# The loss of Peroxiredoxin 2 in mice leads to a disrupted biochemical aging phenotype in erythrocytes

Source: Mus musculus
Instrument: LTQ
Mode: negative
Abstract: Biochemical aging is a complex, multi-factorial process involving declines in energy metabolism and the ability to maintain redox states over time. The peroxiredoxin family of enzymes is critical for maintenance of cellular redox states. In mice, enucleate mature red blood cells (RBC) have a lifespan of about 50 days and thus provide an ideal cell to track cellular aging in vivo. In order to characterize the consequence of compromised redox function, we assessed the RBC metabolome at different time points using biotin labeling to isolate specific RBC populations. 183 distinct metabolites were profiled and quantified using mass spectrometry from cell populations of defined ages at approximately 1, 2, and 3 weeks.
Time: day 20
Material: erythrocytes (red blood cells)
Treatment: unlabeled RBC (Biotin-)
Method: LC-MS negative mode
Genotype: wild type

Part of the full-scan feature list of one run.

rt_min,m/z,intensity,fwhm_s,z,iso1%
4.49,392.8,2.3e3,5,-,-
4.49,514.3,2.1e3,3,-,-
4.49,378.6,1.9e3,11,-,-
4.49,352.9,1.8e3,6,-,-
4.49,445.0,1.7e3,4,-,-
4.49,429.5,1.7e3,5,-,-
4.49,464.7,1.6e3,2,-,-
4.49,482.7,1.6e3,5,-,-
4.49,420.6,1.5e3,10,-,-
4.49,323.8,1.5e3,5,-,-
4.49,444.0,1.3e3,5,-,-
4.50,372.6,4.2e3,9,-,-
4.50,325.0,2.5e3,3,-,-
4.50,350.5,2.4e3,11,-,-
4.50,286.3,2.2e3,6,-,-
4.50,670.3,2.1e3,2,-,-
4.50,528.2,1.9e3,7,-,-
4.50,445.9,1.7e3,3,-,-
4.50,396.8,1.6e3,6,-,-
4.50,501.5,1.5e3,6,-,-
4.50,453.4,1.5e3,6,-,-
4.50,292.2,1.4e3,4,-,-
4.50,717.1,1.4e3,6,-,-
4.51,300.6,3.2e3,8,-,-
4.51,502.7,2.3e3,3,-,-
4.51,387.8,2.2e3,6,-,-
4.51,358.2,2.0e3,4,-,-
4.51,426.7,1.5e3,4,-,-
4.51,446.8,1.5e3,4,-,-
4.51,508.1,1.4e3,6,-,-
4.51,506.9,1.4e3,8,-,-
4.51,390.1,1.4e3,5,-,-
4.51,331.4,2.7e3,10,-,-
4.51,396.0,2.6e3,4,-,-
4.51,546.4,1.7e3,6,-,-
4.51,470.0,1.6e3,4,-,-
4.51,475.3,1.6e3,8,-,-
4.51,503.6,1.5e3,5,-,-
4.51,481.7,1.4e3,3,-,-
4.51,571.6,1.3e3,4,-,-
4.52,293.3,6.6e3,2,1,27
4.52,440.6,5.1e3,10,1,35
4.52,523.9,2.3e3,7,-,-
4.52,341.6,2.0e3,5,-,-
4.52,308.5,2.0e3,20,-,-
4.52,292.6,1.9e3,5,-,-
4.52,376.5,1.8e3,5,-,-
4.52,408.8,1.5e3,4,-,-
4.52,526.6,1.5e3,14,-,-
4.52,585.4,1.4e3,2,-,-
4.53,370.7,3.4e3,13,-,-
4.53,417.5,3.2e3,5,-,-
4.53,268.2,2.7e3,6,-,-
4.53,578.1,2.7e3,4,-,-
4.53,314.5,2.4e3,5,-,-
4.53,380.3,2.3e3,3,-,-
4.53,204.4,2.2e3,3,-,-
4.53,434.4,2.1e3,14,-,-
4.53,532.6,1.9e3,4,-,-
4.53,454.4,1.8e3,5,-,-
4.53,641.1,1.6e3,3,-,-
4.53,360.4,1.6e3,3,-,-
4.53,451.6,1.5e3,13,-,-
4.53,359.3,1.5e3,4,-,-
4.53,596.0,1.4e3,9,-,-
4.54,457.1,1.2e4,2,1,31
4.54,398.8,2.7e3,5,-,-
4.54,524.9,2.3e3,9,-,-
4.54,362.5,1.8e3,6,-,-
4.54,411.3,1.6e3,5,-,-
4.54,554.5,1.5e3,4,-,-
4.54,412.6,1.4e3,5,-,-
4.54,509.4,1.3e3,3,-,-
4.54,311.2,1.3e4,2,-,-
4.54,329.7,3.8e3,3,-,-
4.54,384.7,2.5e3,5,-,-
4.54,367.9,2.1e3,4,-,-
4.54,273.1,2.1e3,4,-,-
4.54,353.4,2.0e3,5,-,-
4.54,379.6,2.0e3,2,-,-
4.54,686.3,1.9e3,2,1,56
4.54,393.6,1.7e3,9,-,-
4.54,448.0,1.6e3,8,-,-
4.54,736.5,1.4e3,3,-,-
4.55,341.2,2.9e3,7,-,-
4.55,468.4,1.9e3,2,-,-
4.55,642.4,1.7e3,3,-,-
4.55,646.1,1.5e3,8,-,-
4.55,394.6,1.5e3,6,-,-
4.55,508.5,1.4e3,5,-,-
4.55,650.3,1.4e3,4,-,-
4.55,465.7,1.3e3,4,-,-
4.56,174.3,1.3e4,2,-,-
4.56,301.1,4.0e3,7,-,-
4.56,326.4,2.8e3,5,-,-
4.56,272.4,2.6e3,2,-,-
4.56,387.1,2.1e3,10,-,-
4.56,435.8,2.0e3,5,-,-
4.56,424.3,1.8e3,3,-,-
4.56,469.0,1.4e3,9,-,-
4.57,313.0,3.3e3,3,-,-
4.57,655.4,1.8e3,8,-,-
4.57,498.5,1.6e3,4,-,-
4.57,514.7,1.4e3,7,-,-
4.57,288.0,1.3e3,5,-,-
4.57,540.4,1.9e3,3,-,-
4.57,398.4,1.8e3,4,-,-
4.57,391.1,1.5e3,5,-,-
4.57,337.1,1.5e3,4,-,-
4.57,556.3,1.4e3,6,-,-
4.58,204.2,2.3e3,9,-,-
4.58,476.2,2.0e3,4,-,-
4.58,408.0,1.9e3,6,-,-
4.58,404.4,1.8e3,7,-,-
4.58,422.4,1.7e3,3,-,-
4.58,492.5,1.6e3,2,-,-
4.58,402.8,1.5e3,5,-,-
4.58,381.0,1.4e3,4,-,-
4.59,586.3,1.8e3,8,-,-
4.59,466.2,1.6e3,5,-,-
4.60,314.3,2.8e3,11,-,-
4.60,429.3,2.6e3,3,-,-
4.60,386.1,2.4e3,3,-,-
4.60,307.2,1.9e3,4,-,-
4.60,632.3,1.9e3,2,1,56
4.60,336.4,1.8e3,6,-,-
4.60,559.5,1.7e3,1,-,-
4.60,463.6,1.6e3,9,-,-
4.60,324.3,1.4e3,5,-,-
4.60,286.7,3.2e3,5,-,-
4.60,321.4,2.8e3,5,-,-
4.60,427.3,2.0e3,2,-,-
4.60,388.3,1.7e3,6,-,-
4.60,397.0,1.5e3,5,-,-
4.60,688.4,1.5e3,4,-,-
4.60,384.1,1.5e3,2,-,-
4.60,435.5,1.4e3,4,-,-
4.61,262.1,4.5e3,2,-,-
4.61,413.1,2.9e3,2,-,-
4.61,530.3,2.1e3,3,-,-
4.61,484.7,2.1e3,6,-,-
4.61,327.8,2.1e3,4,-,-
4.61,251.8,2.0e3,7,-,-
4.61,473.6,1.8e3,6,-,-
4.61,349.7,1.5e3,2,-,-
4.61,539.0,1.4e3,13,-,-
4.61,452.2,1.3e3,6,-,-
4.62,323.3,2.6e3,7,-,-
4.62,302.4,2.0e3,8,-,-
4.62,342.4,2.0e3,4,-,-
4.62,461.6,1.7e3,4,-,-
4.62,415.3,1.6e3,9,-,-
4.62,369.7,1.6e3,6,-,-
4.63,327.2,4.1e3,10,-,-
4.63,350.7,2.0e3,8,-,-
4.63,406.0,1.8e3,8,-,-
4.63,622.7,1.7e3,3,-,-
4.63,702.6,1.7e3,7,-,-
4.63,426.6,1.6e3,5,-,-
4.63,326.8,4.9e3,7,-,-
4.63,439.9,3.1e3,5,-,-
4.63,371.1,2.8e3,3,-,-
4.63,405.5,2.1e3,5,-,-
4.63,564.8,2.0e3,2,-,-
4.63,520.4,1.8e3,7,-,-
4.63,511.2,1.6e3,3,-,-
4.63,663.5,1.5e3,4,-,-
4.63,425.6,1.5e3,5,-,-
4.64,345.0,2.9e3,3,-,-
4.64,593.9,1.8e3,4,-,-
4.64,390.9,1.8e3,2,-,-
4.64,420.9,1.7e3,2,-,-
4.64,458.8,1.7e3,4,-,-
4.64,721.6,1.7e3,4,1,46
4.64,803.3,1.5e3,3,-,-
4.64,273.5,1.4e3,3,-,-
4.64,569.4,1.4e3,4,-,-
4.65,266.4,6.6e3,6,-,-
4.65,328.8,5.4e3,5,-,-
4.65,376.9,5.2e3,3,1,34
4.65,314.8,3.5e3,4,-,-
4.65,481.9,2.4e3,3,-,-
4.65,503.9,2.4e3,5,-,-
4.65,459.8,2.3e3,3,-,-
4.65,386.7,2.3e3,8,-,-
4.65,673.3,2.1e3,3,1,69
4.65,506.9,2.1e3,4,-,-
4.65,396.4,2.1e3,6,-,-
4.65,608.4,2.0e3,7,-,-
4.65,545.8,2.0e3,3,-,-
4.65,611.2,1.6e3,3,-,-
4.65,537.2,1.5e3,4,-,-
4.65,540.4,1.4e3,4,-,-
4.65,480.8,1.3e3,6,-,-
4.66,144.3,8.1e3,15,-,-
4.66,265.3,5.0e3,3,-,-
4.66,372.0,2.8e3,1,-,-
4.66,518.5,2.5e3,2,-,-
4.66,419.7,2.2e3,4,-,-
4.66,412.6,2.0e3,5,-,-
4.66,477.8,2.0e3,9,-,-
4.66,362.4,1.8e3,3,-,-
4.66,428.7,1.8e3,4,-,-
4.66,509.6,1.8e3,2,-,-
4.66,566.9,1.7e3,2,-,-
4.66,408.9,1.6e3,3,-,-
4.66,450.6,1.4e3,4,-,-
4.66,287.0,2.2e3,4,-,-
4.66,263.2,1.9e3,8,-,-
4.66,767.0,1.9e3,3,-,-
4.66,382.6,1.4e3,9,-,-
4.67,122.4,1.4e4,23,-,-
4.67,460.6,3.3e3,3,-,-
4.67,398.8,3.0e3,6,-,-
4.67,250.2,2.9e3,9,-,-
4.67,475.9,2.9e3,2,-,-
4.67,462.7,2.5e3,3,1,45
4.67,616.1,1.7e3,3,-,-
4.67,340.1,1.7e3,5,-,-
4.67,485.7,1.6e3,7,-,-
4.67,630.1,1.5e3,3,-,-
4.67,431.4,1.4e3,6,-,-
4.67,643.9,1.4e3,9,-,-
4.67,617.7,1.4e3,5,-,-
4.67,591.5,1.4e3,5,-,-
4.67,584.2,1.3e3,3,-,-
4.68,377.3,2.5e3,3,-,-
4.68,325.6,2.0e3,4,-,-
4.68,638.4,1.9e3,5,-,-
4.68,607.8,1.9e3,5,-,-
4.68,506.4,1.8e3,4,-,-
4.68,691.2,1.7e3,3,-,-
4.68,349.9,1.7e3,10,-,-
4.68,238.2,1.6e3,4,-,-
4.68,627.9,1.5e3,3,-,-
4.68,602.6,1.4e3,3,-,-
4.68,347.6,1.4e3,6,-,-
4.68,288.8,1.2e4,3,-,-
4.68,312.3,5.6e3,4,-,-
4.68,328.5,4.9e3,6,-,-
4.68,280.4,4.4e3,12,-,-
4.68,355.0,2.8e3,4,-,-
4.68,500.8,2.5e3,8,-,-
4.68,273.1,2.4e3,5,-,-
4.68,468.0,2.4e3,2,-,-
4.68,407.0,1.9e3,2,-,-
4.68,623.9,1.8e3,5,-,-
4.68,430.3,1.7e3,3,-,-
4.68,562.4,1.7e3,7,-,-
4.68,484.3,1.5e3,3,-,-
4.68,719.7,1.5e3,8,-,-
4.68,492.6,1.4e3,6,-,-
4.68,516.5,1.4e3,4,-,-
4.69,365.4,3.3e3,5,-,-
4.69,354.2,2.3e3,6,-,-
4.69,490.1,1.8e3,4,-,-
4.69,358.7,1.7e3,3,-,-
4.69,304.3,1.7e3,9,-,-
4.69,404.3,1.6e3,4,-,-
4.69,546.7,1.5e3,10,-,-
4.70,524.1,1.5e4,2,1,20
4.70,268.4,3.4e3,4,-,-
4.70,385.2,2.8e3,3,-,-
4.70,445.1,2.6e3,2,-,-
4.70,502.4,2.6e3,2,-,-
4.70,460.4,2.0e3,7,-,-
4.70,450.2,2.0e3,9,-,-
4.70,416.2,1.9e3,6,-,-
4.70,371.2,1.8e3,4,-,-
4.70,446.2,1.7e3,2,-,-
4.70,700.0,1.7e3,3,1,65
4.70,821.3,1.4e3,3,-,-
4.71,353.3,3.5e3,4,-,-
4.71,400.2,2.8e3,4,-,-
4.71,374.1,2.5e3,8,-,-
4.71,363.6,2.4e3,4,-,-
4.71,258.5,1.8e3,8,-,-
4.71,550.0,1.7e3,7,-,-
4.71,612.6,1.4e3,7,-,-
4.71,521.6,1.4e3,3,-,-
4.71,592.2,2.5e3,5,-,-
4.71,419.6,2.2e3,2,-,-
4.71,468.4,2.2e3,5,-,-
4.71,449.5,1.7e3,5,-,-
4.71,488.4,1.5e3,4,-,-
4.71,409.4,1.4e3,2,-,-
4.72,436.7,3.8e3,3,1,37
4.72,325.2,2.9e3,7,-,-
4.72,542.0,2.7e3,5,-,-
4.72,397.0,2.3e3,4,-,-
4.72,478.5,1.9e3,3,-,-
4.72,427.2,1.8e3,3,-,-
4.72,564.9,1.8e3,3,-,-
4.72,523.4,1.7e3,5,-,-
4.72,585.6,1.5e3,5,-,-
4.72,451.3,1.5e3,4,-,-
4.72,575.1,1.4e3,4,-,-
4.73,628.1,2.1e3,4,-,-
4.73,362.5,2.0e3,4,-,-
4.73,434.1,1.8e3,2,-,-
4.73,385.7,1.8e3,4,-,-
4.73,438.7,1.7e3,3,-,-
4.73,479.5,1.6e3,2,-,-
4.73,669.7,1.5e3,5,-,-
4.73,403.4,1.4e3,4,-,-
4.74,242.4,6.8e3,18,-,-
4.74,271.3,5.6e3,7,-,-
4.74,454.4,2.6e3,6,-,-
4.74,332.6,2.2e3,9,-,-
4.74,564.5,2.1e3,6,1,55
4.74,561.4,2.0e3,3,-,-
4.74,435.8,1.8e3,4,-,-
4.74,274.3,1.4e3,8,-,-
4.74,631.8,1.4e3,3,-,-
4.74,326.4,3.6e3,5,-,-
4.74,288.4,2.6e3,2,-,-
4.74,591.8,2.3e3,6,-,-
4.74,544.5,2.0e3,7,-,-
4.74,426.6,1.8e3,3,-,-
4.74,623.2,1.7e3,4,-,-
4.74,791.0,1.6e3,3,-,-
4.74,343.0,1.6e3,3,-,-
4.74,465.9,1.6e3,4,-,-
4.74,402.6,1.5e3,3,-,-
4.74,287.5,1.4e3,7,-,-
4.74,466.8,1.4e3,8,-,-
4.75,344.3,2.1e3,7,-,-
4.75,496.5,2.1e3,5,-,-
4.75,350.4,2.1e3,4,-,-
4.75,435.4,2.1e3,5,-,-
4.75,289.4,1.8e3,4,-,-
4.75,617.7,1.7e3,3,-,-
4.75,409.8,1.6e3,6,-,-
4.75,649.7,1.5e3,4,-,-
4.76,329.2,4.8e3,14,-,-
4.76,338.3,2.6e3,5,-,-
4.76,422.9,2.1e3,5,-,-
4.76,342.3,2.0e3,4,-,-
4.76,481.6,2.0e3,4,-,-
4.76,260.1,1.6e3,4,-,-
4.76,456.0,1.6e3,6,-,-
4.76,792.1,1.3e3,2,-,-
4.77,259.1,3.1e3,5,-,-
4.77,272.4,3.1e3,7,-,-
4.77,416.7,1.7e3,7,-,-
4.77,434.6,1.7e3,4,-,-
4.77,560.2,1.6e3,4,-,-
4.77,493.1,1.6e3,6,-,-
4.77,332.2,1.5e3,3,-,-
4.77,457.9,1.4e3,5,-,-
4.77,707.6,1.4e3,4,-,-
4.77,475.4,1.3e3,4,-,-
4.77,590.0,1.3e3,3,-,-
4.77,484.7,2.7e3,12,-,-
4.77,393.0,2.3e3,6,-,-
4.77,500.3,2.0e3,4,-,-
4.77,551.7,1.8e3,1,-,-
4.77,304.3,1.8e3,2,-,-
4.77,630.8,1.8e3,7,-,-
4.77,379.0,1.5e3,2,-,-
4.77,438.1,1.5e3,6,-,-
4.77,572.5,1.4e3,5,-,-
4.77,504.8,1.4e3,7,-,-
4.77,347.0,1.4e3,6,-,-
4.78,340.4,3.1e3,3,-,-
4.78,310.3,2.6e3,2,-,-
4.78,612.5,2.6e3,3,-,-
4.78,368.6,2.5e3,2,-,-
4.78,110.2,2.4e3,9,-,-
4.78,489.6,2.1e3,5,-,-
4.78,481.1,1.9e3,6,-,-
4.78,586.7,1.7e3,5,-,-
4.78,510.2,1.4e3,5,-,-
4.78,644.7,1.3e3,6,-,-
4.79,303.4,3.2e3,5,-,-
4.79,506.6,2.2e3,4,-,-
4.79,442.7,2.1e3,9,-,-
4.79,371.2,2.0e3,4,-,-
4.79,531.8,2.0e3,5,-,-
4.79,508.4,1.9e3,2,-,-
4.79,628.9,1.7e3,5,-,-
4.79,525.4,1.4e3,5,-,-
4.80,252.1,3.9e3,7,-,-
4.80,414.4,1.8e3,7,-,-
4.80,314.5,1.7e3,2,-,-
4.80,479.9,1.4e3,5,-,-
4.80,581.5,1.4e3,8,-,-
4.80,487.7,1.4e3,5,-,-
4.80,705.0,1.4e3,5,-,-
4.80,746.9,1.4e3,4,-,-
4.81,460.8,2.5e3,5,-,-
4.81,365.0,2.3e3,2,-,-
4.81,397.4,2.2e3,2,-,-
4.81,385.2,2.0e3,5,-,-
4.81,508.1,1.9e3,7,-,-
4.81,511.5,1.8e3,4,1,32
4.81,470.4,1.3e3,15,-,-
4.81,381.5,2.7e3,5,-,-
4.81,441.4,2.6e3,4,-,-
4.81,412.5,1.6e3,5,-,-
